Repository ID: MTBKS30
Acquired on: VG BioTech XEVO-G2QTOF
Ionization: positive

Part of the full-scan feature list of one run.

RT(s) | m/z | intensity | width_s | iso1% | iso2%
633 | 195.994 | 2.1e2 | 2 | - | -
633 | 313.270 | 2.0e2 | 5 | - | -
633 | 114.017 | 1.8e2 | 2 | - | -
633 | 132.534 | 1.5e2 | 3 | - | -
634 | 188.956 | 2.1e2 | 3 | - | -
634 | 156.993 | 1.3e2 | 5 | - | -
635 | 449.114 | 1.9e2 | 4 | - | -
635 | 199.164 | 1.3e2 | 1 | - | -
635 | 171.150 | 1.1e2 | 5 | - | -
635 | 186.976 | 2.4e2 | 3 | - | -
635 | 111.117 | 1.6e2 | 2 | - | -
635 | 89.502 | 1.1e2 | 2 | - | -
635 | 284.259 | 2.3e2 | 3 | - | -
635 | 267.271 | 1.4e2 | 1 | - | -
635 | 355.092 | 1.1e2 | 2 | - | -
635 | 92.500 | 1.0e2 | 3 | - | -
636 | 142.124 | 3.8e2 | 3 | - | -
636 | 149.929 | 1.3e2 | 6 | - | -
636 | 132.529 | 1.1e2 | 5 | - | -
637 | 91.503 | 3.6e2 | 6 | - | -
637 | 190.955 | 1.6e2 | 3 | - | -
637 | 200.127 | 1.3e2 | 6 | - | -
638 | 267.266 | 2.9e2 | 3 | - | -
638 | 188.962 | 1.4e2 | 1 | - | -
638 | 156.987 | 2.3e2 | 3 | - | -
638 | 140.992 | 2.0e2 | 2 | - | -
638 | 186.981 | 3.1e2 | 4 | - | -
638 | 281.252 | 1.2e2 | 6 | - | -
638 | 279.232 | 1.0e2 | 3 | - | -
638 | 140.996 | 2.4e2 | 7 | - | -
638 | 101.067 | 1.5e2 | 1 | - | -
639 | 156.993 | 1.4e2 | 1 | - | -
639 | 109.520 | 1.3e2 | 8 | - | -
639 | 99.513 | 1.2e2 | 1 | - | -
639 | 111.120 | 1.2e2 | 4 | - | -
639 | 149.932 | 1.7e2 | 1 | - | -
639 | 153.959 | 1.4e2 | 1 | - | -
639 | 354.930 | 1.3e2 | 2 | - | -
639 | 195.992 | 1.2e2 | 2 | - | -
640 | 102.129 | 1.3e2 | 1 | - | -
640 | 112.519 | 3.6e2 | 8 | - | -
640 | 186.984 | 4.0e2 | 2 | - | -
640 | 281.245 | 1.4e2 | 3 | - | -
640 | 128.105 | 1.1e2 | 2 | - | -
640 | 223.992 | 2.2e2 | 4 | - | -
640 | 147.932 | 1.2e2 | 7 | - | -
641 | 337.278 | 2.4e2 | 1 | - | -
641 | 182.984 | 2.1e2 | 3 | - | -
641 | 140.992 | 1.6e2 | 3 | - | -
641 | 141.983 | 2.3e2 | 3 | - | -
641 | 286.903 | 1.2e2 | 3 | - | -
641 | 101.070 | 1.7e2 | 1 | - | -
641 | 195.999 | 1.3e2 | 1 | - | -
641 | 110.520 | 1.5e2 | 2 | - | -
641 | 188.956 | 1.3e2 | 2 | - | -
641 | 130.050 | 1.3e2 | 3 | - | -
642 | 186.981 | 3.9e2 | 4 | - | -
642 | 147.929 | 2.2e2 | 2 | - | -
642 | 91.498 | 1.9e2 | 1 | - | -
642 | 160.983 | 1.4e2 | 3 | - | -
642 | 141.979 | 1.2e2 | 2 | - | -
642 | 255.233 | 1.8e2 | 4 | - | -
642 | 284.264 | 1.5e2 | 1 | - | -
642 | 487.217 | 1.7e2 | 2 | - | -
642 | 224.161 | 1.4e2 | 5 | - | -
642 | 431.262 | 1.3e2 | 3 | - | -
642 | 113.016 | 4.1e2 | 4 | - | -
642 | 431.251 | 1.5e2 | 2 | - | -
643 | 128.107 | 2.1e2 | 4 | - | -
643 | 101.071 | 1.7e2 | 2 | - | -
643 | 102.129 | 1.1e2 | 4 | - | -
643 | 282.911 | 1.7e2 | 2 | - | -
643 | 281.246 | 1.2e2 | 2 | - | -
643 | 91.504 | 4.0e2 | 5 | - | -
643 | 131.534 | 3.3e2 | 5 | - | -
643 | 140.995 | 2.5e2 | 3 | - | -
643 | 449.109 | 1.4e2 | 2 | - | -
643 | 171.152 | 1.2e2 | 3 | - | -
644 | 505.179 | 1.3e2 | 3 | - | -
644 | 112.518 | 3.5e2 | 3 | - | -
644 | 102.033 | 1.2e2 | 1 | - | -
644 | 156.991 | 1.9e2 | 4 | - | -
644 | 89.508 | 1.9e2 | 3 | - | -
644 | 149.929 | 1.6e2 | 5 | - | -
644 | 313.273 | 1.1e2 | 3 | - | -
644 | 263.232 | 1.8e2 | 1 | - | -
644 | 338.269 | 1.5e2 | 1 | - | -
644 | 141.982 | 1.3e2 | 4 | - | -
644 | 200.126 | 1.3e2 | 3 | - | -
645 | 297.242 | 1.2e2 | 2 | - | -
645 | 114.014 | 1.1e2 | 4 | - | -
645 | 648.216 | 1.0e2 | 2 | - | -
645 | 113.017 | 3.5e2 | 4 | - | -
645 | 131.530 | 1.5e2 | 2 | - | -
645 | 263.239 | 2.0e2 | 3 | - | -
646 | 284.911 | 2.6e2 | 4 | - | -
646 | 186.977 | 2.5e2 | 3 | - | -
646 | 338.281 | 3.3e2 | 3 | - | -
646 | 102.125 | 1.1e2 | 3 | - | -
648 | 154.990 | 1.2e2 | 3 | - | -
648 | 147.927 | 1.9e2 | 4 | - | -
648 | 301.209 | 1.0e2 | 4 | - | -
649 | 163.035 | 1.2e2 | 5 | - | -
649 | 449.267 | 3.4e2 | 8 | 26 | -
649 | 171.150 | 1.7e2 | 2 | - | -
649 | 255.234 | 3.3e2 | 2 | 26 | -
650 | 679.439 | 1.4e2 | 2 | - | -
651 | 149.024 | 2.5e2 | 5 | - | -
651 | 319.282 | 1.7e2 | 1 | - | -
651 | 284.903 | 1.6e2 | 1 | - | -
651 | 282.270 | 1.1e2 | 4 | - | -
651 | 255.232 | 3.9e2 | 15 | - | -
651 | 487.221 | 3.2e2 | 7 | - | -
651 | 299.252 | 1.8e2 | 4 | - | -
651 | 269.242 | 1.5e2 | 3 | - | -
651 | 614.489 | 1.5e2 | 2 | - | -
652 | 431.256 | 3.1e2 | 3 | - | -
652 | 299.258 | 2.3e2 | 9 | - | -
652 | 449.117 | 2.0e2 | 3 | - | -
652 | 279.227 | 1.8e2 | 2 | - | -
652 | 265.253 | 2.7e2 | 5 | - | -
652 | 570.452 | 2.1e2 | 10 | - | -
652 | 124.083 | 1.8e2 | 4 | - | -
652 | 235.179 | 1.1e2 | 3 | - | -
653 | 282.910 | 3.2e2 | 4 | - | -
653 | 249.258 | 3.1e2 | 12 | - | -
653 | 264.243 | 2.6e2 | 1 | - | -
653 | 415.271 | 2.5e2 | 3 | - | -
653 | 153.125 | 2.6e2 | 15 | - | -
653 | 210.122 | 1.8e2 | 3 | - | -
653 | 282.249 | 1.3e2 | 3 | - | -
653 | 204.137 | 1.2e2 | 4 | - | -
654 | 459.322 | 2.5e2 | 6 | - | -
654 | 182.962 | 2.4e2 | 10 | - | -
654 | 282.275 | 2.4e2 | 5 | - | -
654 | 91.502 | 1.1e2 | 4 | - | -
654 | 109.103 | 1.0e2 | 4 | - | -
654 | 249.254 | 3.5e2 | 7 | - | -
654 | 422.384 | 2.6e2 | 6 | - | -
654 | 449.106 | 2.5e2 | 8 | - | -
654 | 373.255 | 2.2e2 | 5 | - | -
654 | 297.249 | 2.1e2 | 16 | - | -
654 | 591.368 | 1.8e2 | 4 | - | -
654 | 125.094 | 1.4e2 | 8 | - | -
654 | 113.962 | 1.2e2 | 6 | - | -
654 | 135.118 | 1.2e2 | 3 | - | -
655 | 297.238 | 4.0e2 | 11 | - | -
655 | 658.500 | 2.2e2 | 6 | - | -
655 | 338.338 | 1.5e2 | 6 | - | -
655 | 381.078 | 1.4e2 | 7 | - | -
655 | 460.303 | 1.1e2 | 5 | - | -
655 | 97.103 | 1.0e2 | 4 | - | -
655 | 371.250 | 3.3e2 | 11 | - | -
655 | 352.324 | 2.8e2 | 8 | - | -
655 | 411.214 | 2.6e2 | 5 | - | -
655 | 449.101 | 2.4e2 | 15 | - | -
655 | 547.357 | 2.3e2 | 6 | - | -
655 | 614.475 | 2.3e2 | 6 | - | -
655 | 224.991 | 1.7e2 | 5 | - | -
655 | 378.361 | 1.6e2 | 9 | - | -
655 | 241.879 | 1.6e2 | 6 | - | -
655 | 207.160 | 1.4e2 | 7 | - | -
655 | 411.207 | 1.4e2 | 10 | - | -
657 | 415.285 | 3.9e2 | 5 | - | -
657 | 438.377 | 3.7e2 | 7 | - | -
657 | 591.389 | 3.5e2 | 6 | 19 | -
657 | 200.130 | 3.2e2 | 5 | - | -
657 | 333.307 | 2.9e2 | 8 | - | -
657 | 635.421 | 2.8e2 | 10 | - | -
657 | 383.255 | 1.9e2 | 5 | - | -
657 | 241.216 | 1.9e2 | 8 | - | -
657 | 247.242 | 1.6e2 | 5 | - | -
657 | 702.531 | 1.3e2 | 9 | - | -
657 | 121.065 | 1.3e2 | 6 | - | -
657 | 447.088 | 1.0e2 | 6 | - | -
658 | 210.118 | 3.6e2 | 5 | - | -
658 | 394.353 | 2.9e2 | 7 | - | -
658 | 615.401 | 2.7e2 | 9 | - | -
658 | 381.244 | 2.2e2 | 9 | - | -
658 | 355.073 | 2.1e2 | 6 | - | -
658 | 285.274 | 2.0e2 | 8 | - | -
658 | 399.252 | 2.0e2 | 10 | - | -
658 | 279.156 | 1.7e2 | 7 | - | -
658 | 316.202 | 1.6e2 | 7 | - | -
658 | 90.005 | 1.4e2 | 9 | - | -
658 | 372.263 | 1.3e2 | 4 | - | -
658 | 210.626 | 1.1e2 | 7 | - | -
659 | 503.331 | 3.9e2 | 9 | - | -
659 | 482.400 | 3.6e2 | 7 | - | -
659 | 146.979 | 2.5e2 | 6 | - | -
659 | 767.491 | 2.0e2 | 9 | - | -
659 | 98.512 | 2.0e2 | 6 | - | -
659 | 723.467 | 1.8e2 | 18 | - | -
659 | 111.116 | 1.6e2 | 9 | - | -
659 | 163.039 | 1.6e2 | 13 | - | -
659 | 235.136 | 1.5e2 | 11 | - | -
659 | 679.441 | 1.3e2 | 5 | - | -
659 | 151.099 | 1.3e2 | 13 | - | -
659 | 136.059 | 1.0e2 | 6 | - | -
659 | 333.298 | 2.8e2 | 6 | - | -
